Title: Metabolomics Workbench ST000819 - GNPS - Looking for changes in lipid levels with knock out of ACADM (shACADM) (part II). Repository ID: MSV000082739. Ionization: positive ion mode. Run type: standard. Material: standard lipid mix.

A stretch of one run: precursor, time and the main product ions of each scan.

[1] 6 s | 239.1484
strong (over 15%) at m/z 59.056 / 105.034 / 163.074 / 197.097 / 221.111.
weak (up to 15%) at m/z 77.040 / 84.081 / 89.063 / 89.118 / 98.972 / 100.981 / 117.095 / 119.089 / 121.102 / 127.054 / 133.083 / 134.060 / 138.028 / 152.077 / 153.938 / 155.039 / 169.101 / 177.113 / 178.120 / 178.957 / 179.069 / 179.103 / 180.975 / 181.109 / 197.112 / 197.131 / 209.116 / 221.196 / 222.134 / 222.156 / 222.178.

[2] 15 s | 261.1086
strong (over 15%) at m/z 98.973 / 261.109.
weak (up to 15%) at m/z 54.987 / 59.062 / 88.111 / 89.113 / 99.976 / 139.997 / 141.000 / 141.035 / 145.089 / 158.990 / 159.026 / 159.994 / 160.030 / 184.096 / 191.077 / 200.015 / 200.049 / 201.018 / 201.055 / 201.122 / 219.046 / 220.047 / 220.085 / 226.139 / 226.178 / 243.197 / 244.109 / 244.145 / 244.188.

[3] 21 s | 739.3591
strong (over 15%) at m/z 155.064 / 173.075 / 217.099 / 261.124 / 345.141 / 389.167 / 433.192 / 477.216 / 561.232 / 605.261 / 649.282 / 693.307 / 721.816 / 722.298 / 730.822.
weak (up to 15%) at m/z 111.040 / 208.094 / 218.100 / 268.990 / 309.121 / 316.141 / 327.134 / 424.189 / 434.198 / 549.748 / 587.251 / 635.787 / 650.286 / 657.245 / 657.801 / 666.795 / 684.591 / 733.661 / 733.988.

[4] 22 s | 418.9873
strong (over 15%) at m/z 104.993 / 172.979 / 186.995 / 254.982 / 268.998 / 418.985.
weak (up to 15%) at m/z 164.919 / 173.082 / 255.062 / 255.141 / 269.056 / 277.961 / 291.186 / 337.051 / 337.073 / 337.126 / 337.162 / 337.232 / 351.009 / 359.002 / 359.041.

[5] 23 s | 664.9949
strong (over 15%) at m/z 186.995 / 268.997 / 433.002 / 500.992 / 515.004 / 664.994.
weak (up to 15%) at m/z 254.989 / 292.949 / 336.973 / 337.050 / 350.990 / 351.004 / 418.970 / 418.986 / 433.149 / 433.202 / 501.047 / 501.075 / 501.208 / 515.033 / 523.004 / 523.029 / 583.007 / 583.055 / 602.944 / 604.914 / 604.944 / 605.036 / 624.240 / 656.294 / 656.778.

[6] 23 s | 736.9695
strong (over 15%) at m/z 268.996 / 408.965 / 433.000 / 490.972 / 514.999 / 676.844 / 676.915 / 677.030 / 718.894 / 718.955 / 728.347 / 731.349 / 736.972.
weak (up to 15%) at m/z 186.998 / 217.108 / 244.956 / 452.883 / 490.952 / 513.020 / 572.975 / 572.994 / 654.945 / 658.921.

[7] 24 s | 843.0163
strong (over 15%) at m/z 432.996 / 515.007 / 515.040 / 679.002 / 843.028.
weak (up to 15%) at m/z 155.066 / 186.996 / 261.139 / 268.997 / 344.991 / 389.182 / 514.979 / 520.998 / 596.967 / 597.001 / 597.020 / 678.916 / 760.970 / 782.943 / 822.806.

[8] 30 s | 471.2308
strong (over 15%) at m/z 59.063 / 471.230.
weak (up to 15%) at m/z 83.062 / 84.060 / 85.074 / 85.081 / 128.956 / 311.158 / 345.035 / 359.079 / 409.011 / 409.165 / 410.942 / 411.121 / 411.165 / 427.031 / 454.183.

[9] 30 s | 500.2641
strong (over 15%) at m/z 105.071 / 387.180 / 500.265.
weak (up to 15%) at m/z 88.113 / 114.094 / 121.066 / 147.066 / 175.131 / 267.121 / 281.105 / 369.170 / 483.349.

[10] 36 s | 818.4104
strong (over 15%) at m/z 387.180 / 404.206 / 415.211 / 432.238 / 818.411.
weak (up to 15%) at m/z 119.086 / 135.081 / 281.138.

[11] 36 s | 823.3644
strong (over 15%) at m/z 409.161 / 437.193 / 823.364.

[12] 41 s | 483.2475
strong (over 15%) at m/z 69.047 / 415.211 / 483.247.
weak (up to 15%) at m/z 88.114 / 97.074 / 119.084 / 129.061 / 135.080 / 184.074 / 281.135 / 283.175 / 284.172 / 316.958 / 378.955 / 422.962 / 423.164 / 423.233 / 451.184 / 466.374.

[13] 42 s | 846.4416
strong (over 15%) at m/z 415.211 / 432.238 / 846.443.
weak (up to 15%) at m/z 119.085 / 281.139.

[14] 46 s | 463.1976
strong (over 15%) at m/z 59.064 / 463.196.
weak (up to 15%) at m/z 73.049 / 119.096 / 120.088 / 181.017 / 340.887 / 341.008 / 341.025 / 342.016 / 343.131 / 356.908 / 359.015 / 380.960 / 403.193 / 404.932 / 418.968 / 428.255 / 428.304 / 430.082 / 430.096 / 445.359 / 446.121 / 446.286.

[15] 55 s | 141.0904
strong (over 15%) at m/z 55.023 / 55.067 / 67.060 / 83.090 / 84.083 / 97.067 / 98.973 / 99.054 / 123.077 / 141.090.
weak (up to 15%) at m/z 82.068 / 95.088 / 99.066 / 100.111 / 100.116 / 113.062.

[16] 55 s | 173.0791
strong (over 15%) at m/z 113.950 / 154.979 / 173.077.
weak (up to 15%) at m/z 54.943 / 67.054 / 69.961 / 71.945 / 81.071 / 109.072 / 111.048 / 127.072 / 131.078 / 131.959 / 137.060 / 145.140 / 155.064 / 155.142 / 158.081.

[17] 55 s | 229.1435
strong (over 15%) at m/z 54.937 / 54.949 / 59.063 / 88.114 / 102.090 / 123.083 / 127.097 / 127.956 / 128.070 / 128.976 / 152.084 / 168.979 / 169.089 / 170.085 / 171.116 / 176.155 / 187.143 / 211.096 / 211.130 / 211.167 / 229.142.
weak (up to 15%) at m/z 67.054 / 83.089 / 95.966 / 110.099 / 137.061.

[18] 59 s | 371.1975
strong (over 15%) at m/z 59.064 / 129.053 / 268.263 / 371.200.
weak (up to 15%) at m/z 55.059 / 57.078 / 71.086 / 83.053 / 88.113 / 89.115 / 101.059 / 101.116 / 102.124 / 109.102 / 111.039 / 111.049 / 121.059 / 141.069 / 147.065 / 197.071 / 205.877 / 227.824 / 250.981 / 259.188 / 275.262 / 275.280 / 310.999 / 311.070 / 311.153 / 311.187 / 326.934 / 326.969 / 353.205 / 354.201 / 354.267.

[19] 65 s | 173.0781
strong (over 15%) at m/z 113.950 / 154.977 / 173.078.
weak (up to 15%) at m/z 54.940 / 55.063 / 67.059 / 69.964 / 71.943 / 77.043 / 81.075 / 89.034 / 95.083 / 109.059 / 111.042 / 113.100 / 114.094 / 128.048 / 131.955 / 131.966 / 137.057 / 155.066 / 155.104 / 156.099.

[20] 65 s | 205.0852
strong (over 15%) at m/z 67.056 / 106.069 / 118.083 / 124.086 / 142.092 / 145.003 / 147.064 / 149.026 / 149.039 / 163.969 / 169.964 / 170.083 / 170.099 / 170.121 / 188.092 / 205.083.
weak (up to 15%) at m/z 81.077 / 84.994 / 102.970 / 103.008 / 118.075 / 118.126 / 145.051 / 149.016 / 149.100 / 149.109 / 187.988 / 188.107 / 188.119.

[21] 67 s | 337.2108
strong (over 15%) at m/z 59.064 / 279.094 / 337.211.
weak (up to 15%) at m/z 84.093 / 201.044 / 214.957 / 216.953 / 216.992 / 254.062 / 254.155 / 319.227 / 320.078 / 320.285.

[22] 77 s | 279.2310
strong (over 15%) at m/z 98.976 / 149.023 / 158.996 / 159.032 / 201.046 / 219.054.
weak (up to 15%) at m/z 57.074 / 88.113 / 121.028 / 171.036 / 173.051 / 177.007 / 205.085 / 219.018 / 219.089 / 279.230.

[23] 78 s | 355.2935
strong (over 15%) at m/z 59.065 / 255.137 / 355.290.
weak (up to 15%) at m/z 81.070 / 84.090 / 88.113 / 89.123 / 102.095 / 103.083 / 104.083 / 130.940 / 165.067 / 176.144 / 184.107 / 190.907 / 199.076 / 229.047 / 232.931 / 232.965 / 234.905 / 243.057 / 250.972 / 254.139 / 265.061 / 267.003 / 268.177 / 268.247 / 281.192 / 294.941 / 295.089 / 295.185 / 295.203 / 296.149 / 299.163 / 320.225 / 338.284.

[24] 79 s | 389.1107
strong (over 15%) at m/z 149.044 / 207.032 / 223.062 / 281.051 / 297.083.
weak (up to 15%) at m/z 57.074 / 59.065 / 73.049 / 88.112 / 101.056 / 167.050 / 180.982 / 181.052 / 190.998 / 191.022 / 196.953 / 250.964 / 259.193 / 265.016 / 265.029 / 266.874 / 266.919 / 267.001 / 269.070 / 269.106 / 328.984 / 355.073 / 371.103 / 372.235 / 372.323.

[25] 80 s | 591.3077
strong (over 15%) at m/z 574.396 / 591.307.
weak (up to 15%) at m/z 59.064 / 89.059 / 102.126 / 121.062 / 133.084 / 134.093 / 177.131 / 235.131 / 248.206 / 291.227 / 292.229 / 430.253 / 448.257 / 533.358 / 574.424.

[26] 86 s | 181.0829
strong (over 15%) at m/z 98.976 / 140.002 / 181.082.
weak (up to 15%) at m/z 54.991 / 56.967 / 71.956 / 77.040 / 97.000 / 102.967 / 103.959 / 105.031 / 121.096 / 123.091 / 137.107 / 139.094 / 152.062.

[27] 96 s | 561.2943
strong (over 15%) at m/z 561.295.
weak (up to 15%) at m/z 59.064 / 501.109 / 503.248 / 517.123 / 544.387.

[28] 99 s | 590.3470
strong (over 15%) at m/z 88.114 / 590.346.
weak (up to 15%) at m/z 133.084 / 135.063 / 146.980 / 291.227 / 326.967 / 400.986 / 417.007 / 417.033 / 441.327 / 473.255 / 473.285 / 477.033 / 477.050 / 481.093 / 503.243 / 529.364 / 530.155 / 532.337 / 546.063 / 555.274 / 573.395.

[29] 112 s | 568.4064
strong (over 15%) at m/z 510.354.
weak (up to 15%) at m/z 104.108 / 184.073 / 492.345 / 568.409.

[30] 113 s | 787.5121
strong (over 15%) at m/z 473.261 / 532.335 / 533.339 / 787.509.
weak (up to 15%) at m/z 104.107 / 474.266.

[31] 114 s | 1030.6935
strong (over 15%) at m/z 1019.701 / 1030.685.
weak (up to 15%) at m/z 104.108 / 473.258 / 510.353 / 524.372 / 532.334 / 776.021 / 1020.707.

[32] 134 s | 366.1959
strong (over 15%) at m/z 88.113 / 201.047 / 279.091 / 366.200.
weak (up to 15%) at m/z 181.067 / 331.194 / 331.240 / 331.263.

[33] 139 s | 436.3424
strong (over 15%) at m/z 149.023 / 391.284 / 419.313 / 436.340.
weak (up to 15%) at m/z 88.114 / 113.128 / 142.133 / 167.032 / 209.099 / 239.153 / 275.167 / 279.156 / 374.045 / 376.028 / 395.296 / 401.229 / 401.286 / 401.337 / 418.336 / 419.269 / 419.367.

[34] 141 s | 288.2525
strong (over 15%) at m/z 133.100 / 147.117 / 217.193 / 235.204 / 253.216 / 271.228.
weak (up to 15%) at m/z 67.056 / 81.075 / 83.087 / 88.112 / 91.055 / 95.087 / 97.104 / 102.127 / 105.069 / 109.101 / 119.085 / 121.105 / 123.117 / 135.117 / 137.134 / 141.094 / 151.150 / 155.107 / 161.131 / 183.131 / 187.028 / 189.165 / 193.193 / 225.223 / 229.214 / 235.225 / 253.146 / 253.176 / 271.133 / 271.154.

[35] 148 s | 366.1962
strong (over 15%) at m/z 88.113 / 279.093 / 366.197.
weak (up to 15%) at m/z 181.064 / 201.046 / 223.114 / 278.205 / 282.180 / 331.143 / 331.204 / 331.253 / 349.218 / 349.288.

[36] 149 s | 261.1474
strong (over 15%) at m/z 98.976 / 99.981 / 140.003 / 141.004 / 158.997 / 159.031 / 160.000 / 160.038.
weak (up to 15%) at m/z 59.063 / 59.072 / 82.999 / 88.116 / 101.007 / 139.003 / 141.037 / 162.102 / 184.106 / 190.161 / 200.027 / 200.054 / 200.065 / 201.013 / 201.061 / 202.101 / 208.146 / 208.175 / 220.058 / 220.095 / 220.110 / 226.149 / 226.182 / 243.002 / 243.185 / 243.208 / 244.115 / 244.156.

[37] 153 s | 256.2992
strong (over 15%) at m/z 163.074 / 239.143 / 256.299.
weak (up to 15%) at m/z 57.073 / 59.053 / 70.068 / 71.086 / 88.077 / 89.062 / 105.034 / 113.951 / 127.087 / 133.086 / 154.977 / 177.109 / 214.151.

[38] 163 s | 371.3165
strong (over 15%) at m/z 59.064 / 88.114 / 129.055 / 259.189 / 354.217.
weak (up to 15%) at m/z 57.075 / 89.114 / 101.060 / 102.128 / 111.042 / 123.108 / 127.078 / 147.067 / 241.177 / 251.028 / 266.997 / 283.176 / 284.202 / 311.105 / 326.274 / 336.258 / 336.302 / 353.201 / 353.287 / 354.260 / 354.304 / 354.342 / 354.349 / 354.370 / 355.063.

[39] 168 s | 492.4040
strong (over 15%) at m/z 102.128 / 307.109 / 363.172 / 419.236 / 475.295 / 492.401.
weak (up to 15%) at m/z 60.086 / 88.116 / 100.112 / 102.073 / 149.026 / 251.047 / 391.283 / 411.092 / 419.284 / 433.270.

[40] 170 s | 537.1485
strong (over 15%) at m/z 223.064 / 266.998 / 281.048 / 355.069 / 371.100.
weak (up to 15%) at m/z 73.051 / 147.069 / 222.087 / 282.050 / 297.076 / 341.034 / 342.022 / 412.899 / 416.939 / 416.969 / 476.899 / 504.110 / 519.141 / 519.151 / 520.148.
